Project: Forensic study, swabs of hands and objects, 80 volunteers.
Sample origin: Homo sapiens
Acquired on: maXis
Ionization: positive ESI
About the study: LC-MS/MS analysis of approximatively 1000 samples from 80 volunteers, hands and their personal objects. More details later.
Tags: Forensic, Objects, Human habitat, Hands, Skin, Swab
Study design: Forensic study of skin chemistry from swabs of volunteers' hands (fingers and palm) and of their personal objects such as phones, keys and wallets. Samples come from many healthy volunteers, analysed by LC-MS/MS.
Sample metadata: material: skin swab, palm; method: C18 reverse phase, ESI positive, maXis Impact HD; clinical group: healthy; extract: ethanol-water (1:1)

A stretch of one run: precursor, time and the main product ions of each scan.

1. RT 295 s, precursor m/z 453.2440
strong (>30%): 453.2444
medium (5-30%): 97.1013 107.0838 135.0803 163.1111 229.1418 263.0584 291.1640 451.1770 451.3476

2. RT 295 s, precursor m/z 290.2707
strong (>30%): 106.0834 154.1364 171.0764 211.2097 219.0790 251.9832 261.1564 262.1275 263.0713 279.0974

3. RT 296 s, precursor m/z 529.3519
strong (>30%): 123.1018 209.1065 225.2836 261.1050 267.1463 295.2009 333.1567 499.3318 509.3406 529.3504

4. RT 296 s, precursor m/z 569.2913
strong (>30%): 566.3654 567.3042 569.2930
medium (5-30%): 123.0797 232.1074 270.0523 343.1579 382.1780 409.1805 553.2671

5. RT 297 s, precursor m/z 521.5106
strong (>30%): 87.0415 107.0849 159.0617 163.1187 245.0794 431.7660 498.5057 507.4927 519.2954 519.3309

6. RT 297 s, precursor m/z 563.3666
strong (>30%): 93.0716 166.0924 221.0932 241.1492 279.1637 529.3118 561.3454 563.3653
medium (5-30%): 159.0567 200.1321

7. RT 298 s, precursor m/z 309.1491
strong (>30%): 107.0514 120.0921 162.0644 175.0713 187.0459 201.1401 231.0809 267.0844 293.1788 300.1739

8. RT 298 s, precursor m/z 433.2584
strong (>30%): 123.1171 211.1922 246.1448 261.1562 276.1460 295.8055 298.1624 326.1223 326.1618 433.2577

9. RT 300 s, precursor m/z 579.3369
strong (>30%): 109.0978 128.0783 157.0798 261.1274 333.1603 541.2991 561.2853 577.3377 577.4079 579.3378

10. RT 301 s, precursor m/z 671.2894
strong (>30%): 95.0477 203.1044 227.1223 280.2611 305.1888 311.0684 446.2519 507.2834 669.3383 671.2946

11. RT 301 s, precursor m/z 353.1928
strong (>30%): 324.2083 351.2146 353.1936
medium (5-30%): 111.0437 127.1083 161.0965 206.1556 207.1072 223.1315 326.7474

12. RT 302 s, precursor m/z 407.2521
strong (>30%): 101.0805 121.0423 126.1040 181.1181 200.0816 239.1839 249.1230 329.2497 389.2366 389.2458

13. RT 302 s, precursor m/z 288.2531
strong (>30%): 88.0720 106.0896 181.0538 184.0755 189.1153 193.1552 206.1129 227.1934 235.2161 288.2513

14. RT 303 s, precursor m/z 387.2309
strong (>30%): 97.1072 102.0682 114.0594 202.1057 285.1441 319.1137 369.2294 370.2872 377.7338 387.2362

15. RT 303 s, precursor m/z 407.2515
strong (>30%): 121.0385 389.2513 407.2543
medium (5-30%): 99.0820 111.0458 191.1467 208.1069 249.0478 273.2732 391.3536

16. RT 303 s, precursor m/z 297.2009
strong (>30%): 85.0410 107.0849 116.9177 149.1349 155.1054 197.0982 279.2285 281.2173 289.1561 297.2019

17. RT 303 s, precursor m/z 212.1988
strong (>30%): 212.2001
medium (5-30%): 99.0463 162.9411 170.1961 177.0850 178.9895 188.0915 191.1052 191.9305 194.9524

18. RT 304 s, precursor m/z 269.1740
strong (>30%): 105.0724 121.0964 125.0548 127.1449 153.0877 166.1668 181.1270 219.0850 251.1595 269.1709

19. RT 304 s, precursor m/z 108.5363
strong (>30%): 98.5150 106.0261
medium (5-30%): 86.2090 106.7027

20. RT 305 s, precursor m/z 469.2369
strong (>30%): 171.1389 214.2473 453.2946 467.2596 469.2419
medium (5-30%): 99.0415 109.9757 153.0572 181.0830 284.9424

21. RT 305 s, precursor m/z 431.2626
strong (>30%): 133.0653 297.1334
medium (5-30%): 105.0686 129.0576 134.0674 135.1194 261.1176 279.1260 298.1327 431.2662

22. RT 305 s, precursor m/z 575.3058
strong (>30%): 153.0965 222.1465 227.1232 276.1690 285.1140 320.1261 349.1900 403.2298 555.3671 575.3044

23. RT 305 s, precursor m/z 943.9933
strong (>30%): 111.0792 197.0924 300.1324 318.1339 447.4953 513.3587 564.2684 603.1800 794.3727 943.9857

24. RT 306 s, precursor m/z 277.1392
strong (>30%): 109.0997 123.0420 133.0649 173.0081 247.1372 251.0905 253.0887 254.0855 256.0826 277.1425

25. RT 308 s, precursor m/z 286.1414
strong (>30%): 227.0086 273.1747 286.1388
medium (5-30%): 114.0934 135.0388 176.0997 181.1796 201.0396 201.0618 225.1689

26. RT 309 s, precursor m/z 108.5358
strong (>30%): 90.9475 98.5107 108.5359

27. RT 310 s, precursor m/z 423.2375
strong (>30%): 327.1429 372.1832 423.2413
medium (5-30%): 110.1031 117.0747 153.1263 227.2452 367.4543 386.3382 421.2670

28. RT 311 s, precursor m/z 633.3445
strong (>30%): 189.1092 227.1258 262.0822 391.1722 399.2299 400.2328 427.2304 443.2456 445.2543 615.3115

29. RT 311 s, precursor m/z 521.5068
strong (>30%): 117.0896 219.0935 248.1730 291.1942 305.1225 362.1913 415.1420 461.1171 507.5146 519.3044

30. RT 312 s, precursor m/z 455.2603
strong (>30%): 455.2613
medium (5-30%): 141.0856 145.0946 167.1008 253.1173 258.1294 273.1646 295.0949 453.2842 453.3685

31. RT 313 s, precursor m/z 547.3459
strong (>30%): 125.0942 171.0985 227.1282 245.1443 334.1733 387.2327 473.3029 529.3160 530.3503 545.3181

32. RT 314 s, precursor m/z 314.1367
strong (>30%): 149.0576 153.0843 155.0855 209.0484 227.0653 231.0594 245.0641 263.0841 300.0775 301.1770

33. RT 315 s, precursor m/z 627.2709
strong (>30%): 173.0250 175.0959 225.1760 229.1037 337.2218 419.1617 542.5153 611.3408 624.2975 625.3102

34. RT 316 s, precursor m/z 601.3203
strong (>30%): 227.1295 397.2185 413.2194 415.2317 583.3051 584.3099 599.2569 599.3265 599.3748 601.3237

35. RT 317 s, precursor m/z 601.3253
strong (>30%): 97.0660 184.0267 189.1095 227.1216 413.2205 444.2337 502.1692 583.2961 583.3342 589.7513

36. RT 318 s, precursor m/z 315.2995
strong (>30%): 129.0789 149.0601 254.2427
medium (5-30%): 149.0965 165.1316 168.0708 184.0968 255.2506 261.0436 285.1471

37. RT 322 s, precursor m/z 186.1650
strong (>30%): 186.1659
medium (5-30%): 100.0736 114.0933 128.1344 129.0944 143.1258 156.1329 168.1378 171.1481 183.1541

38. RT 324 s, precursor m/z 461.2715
strong (>30%): 227.1286 443.2635
medium (5-30%): 125.0945 171.0999 184.0777 197.1200 228.1353 245.1356 273.1661 445.2712

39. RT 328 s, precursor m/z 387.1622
strong (>30%): 154.9334 192.8870 341.1233 342.1241 359.1416 360.1474 364.1477 377.1510
medium (5-30%): 136.9159 163.1541

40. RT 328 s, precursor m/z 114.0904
strong (>30%): 114.0907
medium (5-30%): 96.0814

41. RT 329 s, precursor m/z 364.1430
strong (>30%): 107.0858 113.0974 149.1305 163.1160 172.9367 177.1218 190.9521 194.1341 346.1394 362.1912

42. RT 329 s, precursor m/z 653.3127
strong (>30%): 103.0727 157.1245 190.9511 208.9649 213.9861 244.2294 323.1230 341.1266 359.1436 382.1513

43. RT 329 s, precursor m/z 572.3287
strong (>30%): 120.9532 169.0851 171.1230 227.1310 243.1132 244.2256 289.1424 387.2247 390.1701 553.3325

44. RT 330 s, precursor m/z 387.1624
strong (>30%): 136.9193 154.9287 172.9418 201.1474 328.0997 341.1270 342.1300 359.1379 360.1342
medium (5-30%): 195.9610

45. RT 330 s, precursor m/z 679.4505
strong (>30%): 679.4599
medium (5-30%): 95.0903 185.0827 189.1069 207.0556 256.1911 371.2070 372.7852 642.3802 643.3792

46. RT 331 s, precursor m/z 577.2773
strong (>30%): 89.0616 118.0920 146.0900 155.0929 167.1393 244.9798 245.1351 295.0778 299.1690 311.1215

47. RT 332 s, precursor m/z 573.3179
strong (>30%): 119.0877 171.1004 175.1406 227.1312 291.1942 367.2061 385.2180 403.1039 540.3550 557.3381

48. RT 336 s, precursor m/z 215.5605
strong (>30%): 130.9990 140.1426 150.9397 151.0765 173.0794 181.0644 191.0885 195.0549
medium (5-30%): 104.9724 178.9201

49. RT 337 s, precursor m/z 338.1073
strong (>30%): 338.1064
medium (5-30%): 155.0461 219.1322 225.9974 227.0625 227.0955 233.1871 237.1317 310.7006 336.2169

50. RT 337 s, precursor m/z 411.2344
strong (>30%): 411.2356
medium (5-30%): 95.0865 145.0995 149.0653 181.1288 211.0934 307.2727 334.2318 344.6734 384.3188

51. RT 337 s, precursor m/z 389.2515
strong (>30%): 105.0704 200.0845 201.1453 227.1278 245.1384 245.1670 255.1457 371.2465 387.2377 389.2570

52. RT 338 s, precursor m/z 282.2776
strong (>30%): 263.2403 282.2757
medium (5-30%): 85.1142 111.1188 136.1219 137.0940 151.1450 170.1234 227.1491 264.2816

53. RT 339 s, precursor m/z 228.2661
strong (>30%): 96.0951 99.0838 163.9321 173.1260 205.0154 209.1173 220.0214 228.2672
medium (5-30%): 155.1102 206.0870

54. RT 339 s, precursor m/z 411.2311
strong (>30%): 411.2341
medium (5-30%): 149.1403 163.0653 165.1637 193.1135 249.1448 282.2977 338.2081 369.1783 409.3060

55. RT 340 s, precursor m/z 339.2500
strong (>30%): 189.0275 189.1092 191.1735 201.1682 219.0552 264.2394 318.1302 321.2509 337.1038 339.2534

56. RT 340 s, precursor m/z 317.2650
strong (>30%): 123.1214 123.1567 129.0699 133.1097 149.0591 150.0593 190.1223 215.1654 239.1896 299.2511

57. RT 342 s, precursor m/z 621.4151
strong (>30%): 322.1533 419.2961 621.4168
medium (5-30%): 187.9469 219.1466 454.7704 526.6133 544.8097 562.2730 601.3653

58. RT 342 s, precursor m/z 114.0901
strong (>30%): 114.0912
medium (5-30%): 96.0853

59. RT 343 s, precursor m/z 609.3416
strong (>30%): 99.0443 123.0840 179.1383 227.1435 337.0903 421.1991 430.0286 492.2538 607.3719 607.4130

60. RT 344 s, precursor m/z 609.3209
strong (>30%): 609.3226
medium (5-30%): 245.1448 257.9921 293.1858 330.2170 381.7159 437.2156 475.2946 477.2034 607.4102

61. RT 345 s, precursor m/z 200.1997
strong (>30%): 200.2023
medium (5-30%): 102.0824 143.0499 145.0924 163.1514 165.0822 172.7969 176.9899 179.9083 184.9316

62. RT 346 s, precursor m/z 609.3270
strong (>30%): 355.1622 609.3290
medium (5-30%): 91.0500 93.0717 135.0735 167.1010 245.1264 259.1175 303.1643 421.2212

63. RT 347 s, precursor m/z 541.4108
strong (>30%): 85.1054 169.1910 170.2089 199.1670 231.2289 270.1632 395.4813 451.9766 498.5071 510.1780

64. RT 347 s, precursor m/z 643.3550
strong (>30%): 253.2119
medium (5-30%): 187.1410 229.1424 254.2114 333.1692 334.1756 334.2021 437.2311 545.6588 639.4167

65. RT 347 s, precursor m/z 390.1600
strong (>30%): 149.0241 259.1555 287.1864 305.2032 367.1461 385.1620
medium (5-30%): 194.9632 243.1621 269.1695 378.1490

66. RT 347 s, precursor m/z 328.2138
strong (>30%): 106.0792 113.1270 118.0789 162.0692 165.1267 169.1974 218.1118 231.2289 248.2549 249.2581

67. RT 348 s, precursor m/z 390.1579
strong (>30%): 243.1617 367.1465
medium (5-30%): 199.1655 254.2439 261.1693 287.1845 305.2013 368.1497 385.1560 386.1436

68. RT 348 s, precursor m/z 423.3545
strong (>30%): 99.0458 114.0888 149.0964 155.1001 163.0676 167.1082 169.0901 320.2895 321.2969 423.3530

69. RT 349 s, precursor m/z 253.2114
strong (>30%): 99.0758 101.0623 108.0826 109.1038 123.1147 139.1487 175.1087 191.1724 217.1927 253.2096

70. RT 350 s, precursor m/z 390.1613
strong (>30%): 149.0223 225.1474 305.1899 367.1430
medium (5-30%): 166.1280 177.0899 243.1614 267.1587 287.1878 368.1516

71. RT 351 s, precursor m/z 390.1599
strong (>30%): 167.0304 243.1595 261.1714 287.1830 349.1397 350.1371 367.1428 369.1552 385.1637 390.1622

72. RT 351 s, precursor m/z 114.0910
strong (>30%): 114.0900
medium (5-30%): 96.0775

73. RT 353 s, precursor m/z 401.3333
strong (>30%): 282.2807 283.2796
medium (5-30%): 85.0574 147.0767 245.1738 251.1759 323.1530 360.8761 381.2302 399.2402

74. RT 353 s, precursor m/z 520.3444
strong (>30%): 149.0699 197.1566 228.1058 299.0968 320.1369 441.2266 441.3394 475.3202 507.4934 518.3672

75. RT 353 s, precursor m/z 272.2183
strong (>30%): 90.0540 91.0563 97.0954 107.0889 127.1037 221.1226 237.2507
medium (5-30%): 149.1427 185.1530 195.1715

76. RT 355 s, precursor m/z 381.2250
strong (>30%): 381.2212
medium (5-30%): 133.0975 177.1008 193.0142 207.1443 215.0548 274.2334 318.9608 323.2782 325.2614

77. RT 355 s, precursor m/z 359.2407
strong (>30%): 125.0901 199.1297 217.1400 359.2429
medium (5-30%): 135.0756 171.0991 171.1473 203.0193 256.1147 277.1823

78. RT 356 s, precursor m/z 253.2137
strong (>30%): 97.0659 97.1014 111.1147 139.1138 151.1415 193.1963 217.1954 219.2162 235.2043 253.2126

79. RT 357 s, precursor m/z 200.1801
strong (>30%): 200.1818
medium (5-30%): 114.0932 122.0935 126.0882 128.1045 140.1049 150.1250 154.1189 168.1357 184.1642

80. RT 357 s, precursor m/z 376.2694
strong (>30%): 107.0868 147.1224 173.0900 213.0392 249.1540 321.1833 331.2324 335.1638 335.2207 357.6844

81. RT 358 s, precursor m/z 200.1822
strong (>30%): 200.1810
medium (5-30%): 97.1033 128.1049 129.1062 142.1169 149.0166 176.1075 181.0966 181.1608 182.1575

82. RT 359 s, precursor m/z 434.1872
strong (>30%): 287.1815 297.2339 331.2135 393.1606 411.1721
medium (5-30%): 225.1534 305.1972 412.1752 413.1585 429.1830

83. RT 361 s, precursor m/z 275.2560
strong (>30%): 92.9239 107.0710 124.1161 151.1132 199.1237 262.1690 273.3090
medium (5-30%): 169.2015 234.1651 256.0923

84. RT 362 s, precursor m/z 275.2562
strong (>30%): 89.0597 98.9296 119.0813 134.0449 145.1760 167.1059 169.0284 195.1431 244.1280 265.1032

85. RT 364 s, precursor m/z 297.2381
strong (>30%): 127.1059 175.1485 193.1882 199.1181 199.1462 257.2471 265.1128 277.0850 278.2078 278.2476

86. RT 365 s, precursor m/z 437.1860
strong (>30%): 243.1648 331.2122 341.2617 375.2346 437.1868
medium (5-30%): 283.1761 357.2383 358.2241 421.2255 422.2229

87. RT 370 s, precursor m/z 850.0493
strong (>30%): 175.9837 385.2973 808.0107 808.9627 808.9999 850.0499
medium (5-30%): 237.9589 386.3104 465.2576 655.9965

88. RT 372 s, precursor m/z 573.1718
strong (>30%): 121.0689 188.1131 559.3945 571.3713 573.1696
medium (5-30%): 177.1139 207.1053 254.2443 339.1702 364.2953

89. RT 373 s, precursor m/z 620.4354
strong (>30%): 233.1856 277.1979 577.1397 603.4153 604.3894 620.4437
medium (5-30%): 89.0571 133.0816 174.9384 277.2243

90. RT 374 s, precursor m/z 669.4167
strong (>30%): 90.0644 133.0824 146.0974 179.1093 307.1438 360.2311 667.3733 669.4098
medium (5-30%): 244.1314 311.7247

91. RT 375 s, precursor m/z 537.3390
strong (>30%): 203.2010 227.0657 239.1227 240.1074 270.3109 370.6856 405.7034 436.6671 534.3445 535.4600

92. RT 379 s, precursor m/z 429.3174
strong (>30%): 309.2776 310.2790 429.3176
medium (5-30%): 97.0641 126.0280 136.9279 215.1189 225.1671 309.3491 383.1674

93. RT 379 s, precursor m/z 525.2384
strong (>30%): 243.1527 287.1816 375.2323 401.2573 445.2854 523.3346 523.4702 525.2354
medium (5-30%): 202.1705 233.0686

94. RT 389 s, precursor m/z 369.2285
strong (>30%): 107.0697
medium (5-30%): 84.0320 135.0872 147.1178 187.0206 220.0392 254.1494 267.1495 348.2289 367.7133

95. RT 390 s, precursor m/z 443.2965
strong (>30%): 443.2955
medium (5-30%): 89.0597 103.0445 107.0725 232.1256
weak (<5%): 121.0636 216.1144 385.1997 388.6602 403.2090

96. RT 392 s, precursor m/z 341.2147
strong (>30%): 91.0510 121.0985 163.0756 166.1566 185.0802 233.2295 291.1675 317.1990 325.2867 341.2148

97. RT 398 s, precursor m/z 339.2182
strong (>30%): 85.1025 99.1149 109.1040 127.1507 151.1131 183.0787 185.1530 207.8256 240.2269 337.1077

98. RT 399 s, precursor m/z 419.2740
strong (>30%): 419.2741
medium (5-30%): 195.1076 272.1928 291.1603 293.2025 315.2074 316.2270 395.1739 397.1779 417.4336

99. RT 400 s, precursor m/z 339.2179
strong (>30%): 89.0634 99.1194 123.1193 127.1491 198.1012 247.1187 303.3022 328.1248 335.6829 336.9917

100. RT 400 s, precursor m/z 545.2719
strong (>30%): 545.2715
medium (5-30%): 144.1240 188.1049 329.2247 406.1830 425.3183 498.5320 529.3599 543.2627 543.3406
